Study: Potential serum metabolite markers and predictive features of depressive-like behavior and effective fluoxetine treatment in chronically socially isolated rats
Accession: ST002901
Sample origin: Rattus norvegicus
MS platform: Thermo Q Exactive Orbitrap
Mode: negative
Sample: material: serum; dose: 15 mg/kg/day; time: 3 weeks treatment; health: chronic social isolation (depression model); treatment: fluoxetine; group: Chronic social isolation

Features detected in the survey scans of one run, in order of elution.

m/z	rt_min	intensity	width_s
667.907	11.18	2.4e6	10
102.958	11.18	9.6e5	36
130.052	11.18	6.5e5	16
248.961	11.24	5.9e7	42
588.898	11.24	3.0e7	39
622.892	11.24	4.8e6	39
157.013	11.24	3.3e6	52
623.393	11.24	1.2e6	39
398.951	11.24	7.7e5	39
112.987	11.29	2.3e8	49
316.948	11.29	6.4e7	39
384.936	11.29	4.7e7	39
180.974	11.29	4.4e7	42
452.923	11.29	4.3e7	39
520.910	11.29	3.3e7	39
656.886	11.29	2.2e7	39
186.039	11.29	1.5e7	10
390.001	11.29	4.5e6	10
322.013	11.29	4.4e6	10
457.988	11.29	4.0e6	10
254.026	11.29	3.9e6	10
525.975	11.29	3.4e6	10
593.963	11.29	3.1e6	10
661.951	11.29	2.9e6	10
65.435	11.29	1.4e6	36
712.400	11.29	1.1e6	13
156.029	11.29	9.0e5	13
466.938	11.29	8.5e5	42
602.913	11.29	8.5e5	39
563.953	11.29	7.1e5	16
330.964	11.29	7.0e5	39
495.965	11.29	6.6e5	10
670.901	11.29	6.4e5	39
118.052	11.34	1.1e7	13
729.938	11.34	2.3e6	10
727.406	11.34	1.6e6	10
797.926	11.34	1.4e6	10
761.400	11.34	1.3e6	10
88.041	11.34	1.2e6	10
693.412	11.34	1.2e6	10
